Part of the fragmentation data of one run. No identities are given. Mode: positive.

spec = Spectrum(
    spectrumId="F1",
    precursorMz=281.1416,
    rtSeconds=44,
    peak_mz=[91.0563, 95.0896, 100.1114, 105.0695, 107.0548, 115.0747, 119.0506, 120.0851, 123.0447, 123.0820, 124.0508, 136.0758, 137.0587, 137.0813, 139.0724, 163.0384, 165.0559, 167.0896, 177.1272, 181.0985, 196.1058, 201.0499, 218.1236, 221.1148, 223.0929, 236.1296, 261.1237, 279.1230],
    rel=[6, 5, 13, 10, 8, 7, 14, 5, 49, 27, 5, 100, 5, 9, 8, 5, 5, 7, 13, 7, 6, 13, 12, 12, 14, 24, 10, 7]
)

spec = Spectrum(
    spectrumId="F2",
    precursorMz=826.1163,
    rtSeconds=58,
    peak_mz=[188.0712, 205.0992, 209.0745, 622.0278, 623.0342, 624.0359],
    rel=[33, 12, 2, 100, 17, 4]
)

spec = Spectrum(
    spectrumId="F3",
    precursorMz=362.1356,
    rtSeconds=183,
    peak_mz=[114.0685, 135.0454, 136.0766, 137.0587, 145.0316, 154.0982, 157.0209, 163.0395, 164.0434, 172.1289, 180.1076, 182.0930, 183.0888, 200.1044, 202.1031, 203.1165, 252.1148, 265.1196, 344.1483, 360.1703, 362.1377],
    rel=[13, 22, 6, 5, 19, 6, 7, 100, 7, 5, 6, 45, 6, 39, 6, 6, 5, 6, 11, 8, 10]
)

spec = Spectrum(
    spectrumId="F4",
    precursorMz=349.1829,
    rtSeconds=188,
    peak_mz=[82.0659, 111.0818, 119.0846, 123.0819, 129.0744, 160.0540, 169.0877, 173.0569, 178.0782, 189.0419, 198.0887, 203.1058, 206.1337, 215.0931, 215.1163, 220.1316, 231.1148, 233.1168, 248.0976, 290.1503, 291.1587, 293.1403, 306.1460, 315.1348, 347.1315, 347.1987, 347.2421, 349.1852],
    rel=[7, 6, 9, 8, 6, 5, 6, 7, 6, 7, 7, 6, 6, 5, 7, 6, 8, 8, 5, 6, 8, 17, 6, 6, 6, 10, 7, 100]
)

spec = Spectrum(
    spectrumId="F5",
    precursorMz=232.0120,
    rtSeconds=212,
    peak_mz=[77.0277, 92.0393, 108.9991, 111.0020, 135.0026, 136.0100, 148.0107, 153.0128, 164.0054, 181.0074, 182.0149, 212.0054, 213.0088, 214.0016, 232.0144],
    rel=[2, 10, 14, 8, 5, 33, 3, 11, 22, 11, 9, 100, 7, 4, 3]
)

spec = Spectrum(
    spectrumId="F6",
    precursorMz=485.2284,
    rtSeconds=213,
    peak_mz=[123.0438, 123.0790, 138.0925, 163.0406, 180.1016, 181.1123, 182.1194, 239.1298, 257.1668, 260.1046, 267.1219, 294.1497, 295.1564, 296.1635, 298.1491, 316.1793, 317.1846, 350.2000, 363.2083, 364.2209, 408.2019, 421.2135, 423.2269, 424.2289, 439.2184, 449.1787, 467.2159, 483.2109],
    rel=[9, 6, 8, 7, 38, 7, 15, 6, 8, 7, 15, 22, 37, 6, 7, 13, 10, 15, 21, 7, 20, 12, 100, 33, 9, 7, 21, 6]
)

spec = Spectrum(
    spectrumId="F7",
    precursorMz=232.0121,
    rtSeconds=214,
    peak_mz=[77.0257, 91.0565, 92.0378, 108.9987, 111.0022, 135.0016, 136.0094, 153.0130, 164.0049, 165.0100, 181.0073, 182.0153, 212.0058, 213.0075, 214.0013],
    rel=[2, 2, 9, 9, 4, 3, 32, 14, 19, 3, 13, 10, 100, 9, 3]
)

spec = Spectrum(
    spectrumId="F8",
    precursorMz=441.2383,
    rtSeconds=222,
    peak_mz=[86.0959, 123.0807, 126.0915, 136.0788, 163.0436, 167.0405, 187.0817, 209.0783, 228.1025, 239.1104, 243.1259, 244.1314, 251.1209, 253.1056, 253.1407, 263.1082, 267.1162, 269.1262, 283.1100, 298.1404, 316.1555, 317.1573, 318.1614, 394.1664, 438.2198, 439.1965, 439.2355, 441.2388],
    rel=[4, 3, 4, 5, 3, 3, 3, 4, 3, 3, 18, 4, 3, 3, 5, 3, 4, 2, 4, 4, 100, 18, 7, 3, 4, 6, 3, 4]
)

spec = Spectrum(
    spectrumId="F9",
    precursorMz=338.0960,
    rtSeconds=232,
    peak_mz=[120.0815, 123.0814, 143.1183, 163.0862, 179.0247, 180.0321, 195.1133, 209.0805, 222.0675, 231.0545, 232.0534, 239.0706, 246.0686, 247.0748, 254.0937, 255.0960, 258.0669, 272.0668, 274.0629, 275.0673, 286.0630, 287.0661, 303.0662, 304.0702, 318.0884, 319.0922, 323.0728, 338.0953],
    rel=[4, 4, 5, 8, 5, 8, 7, 7, 5, 4, 6, 10, 11, 6, 27, 5, 4, 11, 12, 8, 36, 6, 100, 13, 49, 11, 24, 85]
)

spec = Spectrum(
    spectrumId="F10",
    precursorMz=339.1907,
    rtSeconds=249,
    peak_mz=[107.0877, 110.0645, 122.0592, 123.0812, 124.0770, 126.0920, 135.0816, 136.0769, 137.0764, 139.0748, 146.0596, 152.0716, 164.0406, 164.0712, 165.0499, 165.0742, 182.0817, 183.0664, 196.0974, 209.0798, 223.0953, 230.1214, 289.1577, 323.1234, 324.1253, 337.1240, 337.1927],
    rel=[3, 3, 6, 4, 4, 5, 2, 38, 3, 2, 3, 4, 5, 100, 5, 16, 12, 3, 2, 5, 3, 3, 5, 5, 2, 4, 2]
)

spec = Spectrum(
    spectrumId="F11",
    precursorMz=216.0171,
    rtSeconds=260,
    peak_mz=[134.0478, 137.0178, 138.0240, 165.0124, 166.0199, 167.0231, 168.0173, 216.0171],
    rel=[4, 29, 4, 47, 100, 7, 3, 23]
)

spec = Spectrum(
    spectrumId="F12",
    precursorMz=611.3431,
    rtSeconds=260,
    peak_mz=[133.0853, 166.0877, 180.1023, 181.0879, 209.0810, 287.1466, 289.1556, 295.1547, 305.1542, 309.1306, 309.1726, 311.0813, 323.1465, 329.1566, 333.0594, 344.1707, 345.1817, 346.1879, 347.1949, 367.1368, 470.2652, 471.2679, 486.2591, 487.2661, 488.2599, 608.3159, 609.3154, 611.3386],
    rel=[4, 5, 6, 3, 4, 3, 4, 3, 3, 4, 3, 7, 5, 4, 6, 7, 48, 8, 3, 3, 62, 21, 46, 17, 4, 15, 11, 100]
)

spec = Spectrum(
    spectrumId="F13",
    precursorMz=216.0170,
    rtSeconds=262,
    peak_mz=[123.0802, 134.0526, 137.0176, 138.0242, 139.0102, 165.0122, 166.0202, 167.0203, 194.0274, 216.0185],
    rel=[4, 3, 18, 2, 3, 39, 100, 4, 3, 15]
)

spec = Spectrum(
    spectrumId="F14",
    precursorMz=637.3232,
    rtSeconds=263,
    peak_mz=[343.1656, 344.1736, 345.1766, 346.1807, 468.2526, 469.2576, 470.2609, 512.2391, 513.2429, 637.3224],
    rel=[33, 100, 19, 2, 2, 17, 7, 14, 4, 37]
)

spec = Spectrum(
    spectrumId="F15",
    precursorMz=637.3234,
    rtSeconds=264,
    peak_mz=[343.1668, 344.1735, 345.1770, 346.1778, 468.2488, 469.2580, 470.2648, 512.2392, 513.2473, 637.3231],
    rel=[39, 100, 22, 3, 2, 14, 4, 14, 3, 34]
)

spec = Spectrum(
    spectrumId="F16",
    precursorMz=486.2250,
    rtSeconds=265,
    peak_mz=[138.0921, 168.0664, 182.0901, 196.1079, 301.1699, 328.1666, 343.1761, 345.1463, 346.1471, 349.1392, 361.1877, 362.1921, 363.1885],
    rel=[3, 4, 5, 3, 2, 3, 9, 9, 2, 5, 100, 21, 2]
)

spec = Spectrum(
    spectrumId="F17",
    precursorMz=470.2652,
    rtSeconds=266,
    peak_mz=[83.0856, 110.0718, 126.0920, 148.0739, 152.0724, 156.0770, 166.0866, 167.0894, 178.0863, 180.1015, 207.1027, 209.0792, 267.1208, 271.1450, 272.1487, 281.1355, 285.1608, 286.1649, 343.1672, 344.1727, 345.1814, 346.1847, 347.1862, 468.3080, 470.2646],
    rel=[2, 5, 7, 2, 2, 10, 15, 3, 6, 10, 2, 6, 4, 3, 3, 2, 6, 2, 5, 20, 100, 27, 3, 6, 49]
)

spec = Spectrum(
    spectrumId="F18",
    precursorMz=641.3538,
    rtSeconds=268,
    peak_mz=[123.0420, 126.0915, 150.0929, 168.1023, 169.1073, 178.0878, 182.0813, 196.0977, 209.0802, 233.1665, 261.1630, 273.1623, 275.1767, 276.1783, 293.1865, 301.1541, 303.1711, 304.1751, 321.1816, 322.0990, 322.1850, 323.1046, 323.1447, 325.1632, 343.1603, 344.1683, 377.1347, 484.2462],
    rel=[5, 20, 14, 45, 9, 35, 5, 36, 7, 5, 6, 5, 39, 7, 29, 5, 71, 11, 100, 31, 17, 9, 13, 5, 13, 5, 7, 8]
)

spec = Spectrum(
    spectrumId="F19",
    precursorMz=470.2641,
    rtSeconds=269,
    peak_mz=[126.0925, 166.0877, 180.1030, 194.0811, 272.1516, 285.1612, 303.1719, 344.1736, 345.1816, 346.1859, 347.1871, 470.2652],
    rel=[5, 9, 5, 2, 3, 4, 3, 7, 100, 23, 3, 51]
)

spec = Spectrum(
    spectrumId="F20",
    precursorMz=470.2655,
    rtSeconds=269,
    peak_mz=[83.0861, 126.0919, 166.0871, 178.0861, 180.1033, 194.0816, 272.1530, 285.1602, 344.1738, 345.1821, 346.1849, 347.1871, 470.2655],
    rel=[3, 5, 10, 2, 5, 2, 3, 5, 8, 100, 21, 2, 49]
)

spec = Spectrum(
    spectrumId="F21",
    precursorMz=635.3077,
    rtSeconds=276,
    peak_mz=[123.0459, 126.0924, 137.0571, 139.0734, 169.0863, 181.0878, 269.1349, 283.1187, 341.1600, 343.1301, 344.1342, 344.1784, 385.1957, 395.1721, 450.2125, 510.2229, 511.2275, 512.2350, 513.2299, 632.3452, 633.3265, 635.3060],
    rel=[3, 3, 3, 3, 3, 2, 3, 2, 3, 22, 4, 4, 2, 3, 3, 100, 29, 5, 3, 2, 5, 30]
)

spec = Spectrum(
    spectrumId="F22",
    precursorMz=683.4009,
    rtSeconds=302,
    peak_mz=[123.0430, 197.0798, 301.1563, 387.1890, 466.2352, 467.2384, 512.2751, 513.2802, 514.2822, 591.3162, 592.3183],
    rel=[2, 2, 2, 2, 11, 6, 100, 30, 7, 8, 3]
)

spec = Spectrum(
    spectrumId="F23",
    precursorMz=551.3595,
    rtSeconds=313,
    peak_mz=[123.0416, 123.0810, 166.0888, 180.1029, 197.0796, 209.0810, 299.1754, 300.1845, 301.1912, 302.1959, 425.2660, 426.2766, 427.2791, 428.2799, 549.3459, 549.3837, 551.3588],
    rel=[2, 2, 4, 4, 3, 3, 5, 14, 53, 8, 2, 100, 24, 4, 5, 6, 55]
)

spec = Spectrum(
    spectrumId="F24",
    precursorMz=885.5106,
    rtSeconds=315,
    peak_mz=[123.0423, 123.0808, 180.1006, 193.0849, 209.0802, 237.1125, 253.1079, 255.1293, 329.1522, 343.1695, 387.1996, 455.2255, 468.2468, 469.2524, 509.2333, 591.3171, 593.3328, 594.3378, 595.3441, 633.3354, 634.3354, 635.3420, 758.4053, 760.4255, 761.4219, 882.4693, 883.4969, 885.5101],
    rel=[3, 2, 2, 2, 2, 2, 2, 2, 2, 11, 2, 4, 6, 3, 2, 6, 6, 3, 3, 3, 2, 3, 2, 16, 5, 3, 19, 100]
)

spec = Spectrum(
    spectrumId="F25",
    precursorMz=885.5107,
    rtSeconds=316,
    peak_mz=[97.0664, 168.1042, 181.0811, 195.0358, 197.0801, 209.0797, 329.1581, 343.1667, 344.1690, 345.1534, 397.1882, 433.2027, 452.3144, 455.2191, 466.2289, 468.2476, 469.2555, 471.2240, 593.3322, 594.3345, 595.3438, 758.4023, 759.4264, 760.4318, 761.4241, 762.4370, 883.4947, 885.5111],
    rel=[3, 2, 3, 3, 4, 5, 3, 14, 5, 4, 4, 2, 2, 3, 4, 9, 5, 3, 6, 4, 4, 2, 3, 19, 6, 3, 19, 100]
)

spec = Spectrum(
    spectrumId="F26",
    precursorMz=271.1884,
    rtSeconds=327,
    peak_mz=[95.0866, 97.0651, 107.0836, 109.0661, 109.1023, 113.0600, 119.0873, 120.9948, 121.1025, 123.0816, 125.0601, 131.0867, 137.0969, 139.0749, 149.0943, 151.1130, 159.1164, 175.0269, 181.0845, 186.2223, 211.0960, 269.1352, 271.1886],
    rel=[5, 5, 5, 11, 7, 6, 9, 6, 8, 15, 5, 6, 7, 9, 13, 11, 10, 5, 6, 8, 5, 7, 100]
)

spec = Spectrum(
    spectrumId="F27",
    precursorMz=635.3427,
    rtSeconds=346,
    peak_mz=[123.0431, 137.0590, 139.0783, 195.1002, 197.0804, 255.1205, 295.1561, 299.1393, 301.1552, 329.1603, 345.1492, 348.2094, 349.2105, 392.2011, 393.1994, 406.2116, 421.2358, 447.2232, 464.2191, 465.2242, 466.2299, 467.2265, 531.1624, 587.2805, 589.3034, 590.3081, 591.3073, 633.3569],
    rel=[7, 7, 6, 13, 10, 10, 10, 26, 27, 15, 9, 17, 6, 16, 6, 14, 29, 6, 100, 87, 35, 7, 6, 10, 73, 29, 7, 10]
)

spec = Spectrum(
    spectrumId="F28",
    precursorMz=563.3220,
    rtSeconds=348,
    peak_mz=[111.0829, 123.0421, 137.0604, 180.1049, 209.0814, 231.1138, 255.1508, 257.1647, 258.1723, 269.1365, 295.1548, 301.1552, 348.2066, 349.2139, 362.2225, 363.2229, 377.2484, 378.2510, 403.2321, 420.2286, 421.2358, 422.2396, 423.2456, 527.2993, 528.3013, 545.3110, 546.3164, 547.3195],
    rel=[6, 7, 4, 5, 8, 5, 23, 12, 6, 5, 9, 10, 19, 7, 40, 9, 25, 8, 7, 100, 76, 29, 8, 9, 6, 48, 15, 6]
)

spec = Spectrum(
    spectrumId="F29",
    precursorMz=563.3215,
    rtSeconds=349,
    peak_mz=[123.0442, 123.0804, 165.0913, 195.0994, 209.0793, 211.0969, 223.0936, 239.1270, 245.1617, 255.1210, 255.1492, 271.1427, 273.1604, 291.1700, 295.1160, 301.1559, 348.2101, 349.2101, 362.2241, 363.2270, 377.2483, 403.2293, 420.2275, 421.2352, 422.2397, 527.3046, 545.3090, 546.3158],
    rel=[9, 7, 6, 6, 7, 9, 6, 7, 6, 6, 21, 10, 8, 7, 6, 11, 13, 7, 38, 6, 26, 12, 100, 83, 22, 8, 48, 19]
)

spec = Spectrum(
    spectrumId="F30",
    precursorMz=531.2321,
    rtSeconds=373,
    peak_mz=[249.1085, 251.1231, 252.1269, 277.1031, 278.1064, 279.1190, 280.0779, 294.1295, 318.0944, 318.1300, 332.1443, 334.1235, 334.1596, 348.1763, 350.1927, 352.1367, 362.1190, 363.1206, 376.1712, 377.1759, 378.1856, 379.1217, 380.1277, 394.1812, 395.1852, 397.1334, 471.1729, 489.1820],
    rel=[23, 66, 13, 47, 11, 31, 14, 24, 17, 11, 11, 12, 13, 17, 17, 11, 75, 16, 37, 12, 23, 46, 39, 100, 35, 13, 13, 18]
)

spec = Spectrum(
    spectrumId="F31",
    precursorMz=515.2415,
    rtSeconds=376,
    peak_mz=[99.0463, 115.0760, 123.0421, 123.0809, 135.1175, 137.0579, 139.0736, 181.0853, 195.1003, 197.0770, 209.0786, 235.0929, 237.1091, 239.1243, 253.1052, 255.1230, 267.1184, 269.1361, 271.1224, 320.1439, 338.1581, 339.1559, 380.2016, 381.2066, 406.1812, 407.1819, 441.2035, 515.2405],
    rel=[11, 15, 52, 36, 11, 28, 17, 27, 24, 11, 20, 11, 15, 11, 14, 17, 15, 13, 18, 30, 85, 11, 100, 21, 29, 15, 11, 12]
)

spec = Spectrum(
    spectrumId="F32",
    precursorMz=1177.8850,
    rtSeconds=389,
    peak_mz=[339.2687, 357.2797, 358.2834, 359.2861, 375.2905, 376.2936, 767.5790, 785.5912, 786.5961],
    rel=[6, 100, 27, 4, 16, 4, 2, 11, 6]
)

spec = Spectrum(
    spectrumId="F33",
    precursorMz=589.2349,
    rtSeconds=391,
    peak_mz=[123.0419, 181.0841, 185.0770, 197.0797, 213.0716, 214.0853, 255.1522, 296.1472, 301.1579, 320.1119, 323.1425, 324.1402, 329.1581, 348.2044, 362.2253, 377.2477, 389.1713, 403.2281, 420.2292, 421.2381, 422.2439, 459.1731, 465.2012, 480.1788, 527.3045, 545.3127, 546.3169, 589.2344],
    rel=[17, 10, 27, 13, 27, 12, 14, 12, 11, 9, 25, 10, 12, 20, 30, 32, 11, 10, 100, 85, 20, 20, 11, 11, 13, 63, 15, 49]
)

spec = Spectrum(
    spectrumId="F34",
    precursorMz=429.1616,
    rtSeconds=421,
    peak_mz=[105.0340, 108.0449, 120.0456, 123.0247, 124.0282, 136.0404, 165.0714, 185.0771, 186.0782, 196.0738, 197.0779, 216.0875, 249.0972, 250.1044, 251.1122, 252.1146, 264.1186, 265.1248, 266.1346, 267.1372, 292.1132, 294.1294, 295.1322, 320.1088, 321.1105, 338.1192, 411.1499, 429.1615],
    rel=[6, 22, 7, 63, 7, 11, 16, 64, 14, 8, 10, 8, 11, 7, 26, 8, 100, 40, 36, 8, 21, 63, 13, 58, 10, 8, 7, 20]
)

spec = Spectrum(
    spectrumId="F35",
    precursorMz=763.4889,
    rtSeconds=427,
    peak_mz=[123.0423, 123.0801, 137.0577, 156.1025, 177.0917, 181.0862, 183.0632, 195.1009, 197.0794, 206.1181, 207.1231, 209.0799, 211.0938, 237.1095, 255.1248, 269.1397, 271.1147, 307.1173, 329.1577, 343.2013, 389.2081, 390.2122, 391.2141, 403.1920, 443.2309, 461.2383, 761.3904, 763.4895],
    rel=[8, 9, 7, 17, 6, 5, 4, 6, 8, 48, 5, 5, 6, 5, 4, 4, 5, 5, 5, 17, 100, 25, 6, 6, 6, 4, 6, 61]
)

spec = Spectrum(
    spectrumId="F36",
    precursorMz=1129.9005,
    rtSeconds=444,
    peak_mz=[149.1333, 163.1495, 169.1229, 177.1647, 191.1797, 195.1387, 209.1543, 223.1704, 245.2272, 249.1859, 263.2019, 323.2747, 341.2847, 342.2883, 359.2952, 360.2985, 361.3013],
    rel=[3, 2, 3, 2, 2, 3, 2, 3, 2, 3, 3, 5, 14, 4, 100, 26, 3]
)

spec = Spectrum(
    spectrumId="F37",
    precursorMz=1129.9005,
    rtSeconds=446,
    peak_mz=[163.1496, 169.1231, 191.1799, 195.1382, 209.1575, 223.1694, 237.1874, 249.1852, 263.1995, 277.2181, 323.2734, 341.2846, 342.2883, 359.2954, 360.2987, 361.2977],
    rel=[2, 3, 3, 4, 3, 3, 2, 2, 2, 3, 5, 14, 4, 100, 23, 4]
)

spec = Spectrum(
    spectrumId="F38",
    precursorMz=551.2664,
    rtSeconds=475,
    peak_mz=[123.0432, 123.0811, 137.0585, 137.0960, 153.0531, 157.0164, 163.0770, 165.0893, 181.0833, 197.0775, 209.0777, 211.0914, 237.1125, 251.1267, 267.1235, 295.1180, 295.1535, 321.1333, 337.1646, 449.2348, 451.2460, 452.2564, 495.2749, 508.2482, 523.2725, 524.2766, 536.2415, 551.2662],
    rel=[14, 8, 4, 5, 4, 4, 4, 5, 5, 6, 4, 5, 7, 5, 5, 4, 4, 4, 4, 4, 5, 4, 11, 7, 36, 15, 5, 100]
)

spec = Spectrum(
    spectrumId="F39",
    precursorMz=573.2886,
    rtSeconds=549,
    peak_mz=[97.0649, 123.0426, 123.0805, 137.0577, 139.0745, 179.0690, 179.1071, 181.0843, 183.0646, 195.1015, 197.0777, 209.0799, 235.1299, 237.1089, 251.1272, 253.1055, 255.1214, 267.1191, 295.1519, 311.1471, 313.1637, 323.1476, 325.1615, 327.1411, 329.1585, 369.1901, 571.4379, 573.2900],
    rel=[23, 100, 31, 55, 28, 30, 25, 62, 35, 44, 81, 37, 26, 32, 31, 25, 81, 27, 34, 25, 52, 28, 25, 26, 61, 23, 29, 22]
)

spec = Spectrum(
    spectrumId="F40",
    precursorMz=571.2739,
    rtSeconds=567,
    peak_mz=[97.0664, 121.0631, 123.0421, 123.0807, 137.0576, 179.0682, 179.1058, 181.0847, 193.0854, 195.0996, 197.0771, 209.0778, 223.0972, 237.1118, 253.1048, 255.1224, 267.1198, 283.1173, 295.1163, 295.1530, 309.1324, 311.1469, 313.1609, 323.1482, 325.1241, 327.1415, 329.1573, 569.2993],
    rel=[21, 24, 100, 29, 38, 24, 27, 69, 29, 37, 35, 40, 25, 42, 24, 46, 23, 21, 21, 31, 23, 21, 41, 23, 21, 23, 83, 32]
)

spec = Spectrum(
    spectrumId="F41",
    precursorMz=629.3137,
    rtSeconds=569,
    peak_mz=[113.0609, 123.0431, 123.0810, 137.0577, 179.0701, 179.1050, 181.0839, 183.0640, 193.0835, 195.0983, 197.0800, 209.0791, 211.0944, 235.1312, 237.1105, 253.1065, 255.1218, 267.1198, 309.1316, 311.1472, 313.1598, 323.1464, 325.1621, 327.1455, 329.1574, 341.1560, 357.1554, 369.1890],
    rel=[28, 64, 29, 58, 30, 21, 64, 37, 26, 40, 56, 55, 33, 26, 39, 22, 46, 34, 34, 28, 42, 27, 38, 23, 100, 33, 22, 29]
)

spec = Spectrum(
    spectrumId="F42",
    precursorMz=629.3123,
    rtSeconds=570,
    peak_mz=[97.0671, 123.0432, 123.0802, 137.0586, 139.0753, 177.0904, 179.1057, 181.0846, 183.0632, 193.0843, 195.1014, 197.0786, 209.0795, 211.0958, 237.1116, 237.1481, 239.0924, 255.1225, 267.1203, 295.1519, 311.1463, 313.1603, 323.1477, 329.1576, 341.1570, 357.1558, 369.1902, 387.2012],
    rel=[23, 78, 40, 51, 21, 23, 27, 45, 52, 23, 28, 58, 73, 43, 34, 23, 22, 51, 25, 27, 48, 46, 55, 100, 34, 28, 34, 22]
)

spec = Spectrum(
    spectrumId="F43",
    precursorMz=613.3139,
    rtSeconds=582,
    peak_mz=[97.0649, 123.0422, 123.0803, 137.0586, 179.0665, 181.0829, 183.0629, 195.0995, 197.0781, 209.0790, 221.1134, 223.0940, 237.1103, 253.1046, 255.1225, 267.1203, 295.1214, 295.1507, 309.1299, 311.1441, 313.1616, 323.1482, 325.1639, 327.1439, 329.1568, 341.1592, 353.1561, 369.1880],
    rel=[41, 100, 39, 51, 29, 60, 35, 41, 45, 49, 25, 42, 38, 30, 54, 32, 26, 58, 30, 33, 34, 26, 29, 29, 79, 49, 26, 28]
)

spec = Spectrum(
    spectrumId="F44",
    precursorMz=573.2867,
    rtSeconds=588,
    peak_mz=[121.0637, 123.0420, 123.0811, 137.0568, 139.0731, 179.1052, 181.0846, 193.0835, 195.0997, 197.0780, 209.0804, 211.0956, 223.0949, 235.1291, 237.1109, 251.1248, 253.1418, 255.1214, 267.1207, 271.1168, 295.1511, 311.1493, 313.1655, 325.1629, 327.1453, 329.1579, 571.4684, 573.2948],
    rel=[20, 85, 44, 41, 20, 27, 67, 30, 47, 38, 51, 25, 27, 30, 35, 23, 32, 65, 32, 20, 21, 37, 24, 27, 21, 100, 89, 24]
)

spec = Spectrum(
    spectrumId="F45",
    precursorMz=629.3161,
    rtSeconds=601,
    peak_mz=[123.0430, 123.0815, 137.0583, 177.0874, 179.0688, 181.0847, 183.0627, 193.0852, 195.0995, 197.0800, 209.0777, 223.0956, 235.1293, 237.1117, 253.1449, 255.1204, 265.1042, 283.1128, 295.1527, 311.1475, 313.1649, 323.1483, 327.1412, 329.1578, 341.1573, 369.1886, 627.4955, 629.3151],
    rel=[60, 45, 36, 26, 23, 46, 28, 21, 22, 42, 20, 25, 22, 29, 19, 43, 18, 19, 19, 26, 42, 20, 35, 100, 41, 18, 21, 17]
)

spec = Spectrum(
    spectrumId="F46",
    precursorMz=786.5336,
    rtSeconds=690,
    peak_mz=[97.0644, 99.0438, 122.0961, 123.0433, 123.0821, 124.0878, 125.0593, 125.0908, 137.0573, 139.0751, 181.0837, 183.0684, 209.0805, 235.1343, 255.1238, 329.1538, 387.1997, 427.2284, 439.2047, 443.2282, 495.2676, 496.2699, 551.3286, 552.3325, 607.3915, 608.3922, 663.4551, 664.4572],
    rel=[7, 4, 5, 9, 6, 100, 5, 10, 5, 5, 5, 5, 8, 4, 6, 6, 8, 5, 7, 5, 32, 10, 38, 15, 41, 22, 36, 17]
)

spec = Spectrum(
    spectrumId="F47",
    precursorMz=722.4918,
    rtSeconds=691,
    peak_mz=[97.0676, 123.0434, 123.0812, 137.0572, 165.0897, 181.0871, 197.0797, 209.0805, 255.1204, 363.1764, 383.1402, 415.1957, 439.2060, 440.2076, 495.2661, 496.2698, 497.2793, 551.3289, 552.3336, 553.3334, 607.3914, 608.3953, 609.4000, 663.4537, 664.4592, 665.4612, 685.4389, 686.4337],
    rel=[2, 4, 4, 3, 3, 3, 3, 2, 5, 3, 2, 2, 20, 4, 83, 26, 5, 100, 32, 7, 92, 31, 7, 59, 30, 6, 15, 2]
)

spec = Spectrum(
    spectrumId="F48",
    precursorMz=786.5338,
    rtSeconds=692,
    peak_mz=[99.0434, 122.0971, 123.0420, 123.0861, 124.0876, 125.0907, 137.0571, 181.0845, 223.0949, 235.1300, 237.1100, 253.1036, 255.1226, 369.1922, 387.1967, 427.2338, 439.2081, 495.2650, 496.2708, 551.3279, 552.3328, 553.3337, 607.3905, 608.3939, 609.3970, 663.4543, 664.4571, 665.4589],
    rel=[3, 3, 6, 4, 100, 7, 4, 3, 3, 3, 3, 4, 3, 3, 3, 3, 6, 34, 11, 48, 18, 4, 44, 23, 4, 43, 18, 4]
)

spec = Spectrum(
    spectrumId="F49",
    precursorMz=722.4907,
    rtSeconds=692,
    peak_mz=[255.1218, 383.1419, 439.2040, 440.2080, 495.2659, 496.2701, 497.2725, 551.3294, 552.3320, 553.3344, 607.3912, 608.3942, 609.3977, 663.4536, 664.4550, 665.4569, 685.4346, 686.4379],
    rel=[2, 2, 20, 4, 98, 30, 4, 100, 41, 6, 86, 36, 7, 57, 26, 6, 16, 4]
)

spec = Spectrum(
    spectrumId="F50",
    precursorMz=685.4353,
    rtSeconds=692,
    peak_mz=[97.0653, 123.0419, 123.0827, 124.0861, 137.0975, 139.0756, 169.0867, 181.0837, 193.0856, 195.1028, 197.0791, 209.0787, 223.0949, 237.1080, 251.1265, 255.1192, 283.1174, 311.1462, 323.1484, 325.1674, 329.1573, 381.1879, 383.1699, 385.1822, 387.2010, 683.3343, 683.5859, 685.4350],
    rel=[3, 4, 4, 2, 2, 3, 2, 2, 2, 2, 2, 2, 2, 2, 2, 5, 2, 2, 2, 2, 4, 3, 2, 2, 2, 2, 3, 100]
)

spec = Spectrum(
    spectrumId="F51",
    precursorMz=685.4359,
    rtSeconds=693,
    peak_mz=[97.0662, 99.0459, 111.0816, 123.0423, 123.0818, 137.0583, 137.0972, 139.0754, 179.1059, 181.0839, 193.0850, 197.0795, 209.0786, 211.0928, 223.0943, 255.1221, 256.1271, 323.1481, 329.1577, 341.1605, 355.1715, 367.1715, 369.1869, 381.1872, 385.1794, 387.1961, 683.5992, 685.4360],
    rel=[3, 1, 2, 4, 4, 3, 2, 2, 2, 2, 2, 2, 2, 2, 2, 4, 2, 2, 4, 1, 2, 1, 2, 2, 2, 2, 2, 100]
)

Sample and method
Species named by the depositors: Homo sapiens
MS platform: maXis
Method: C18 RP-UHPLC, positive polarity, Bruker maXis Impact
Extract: ethanol
Dataset: CIAO C18-LC-MS/MS Positive Polarity
Keywords: fecal, plasma, food
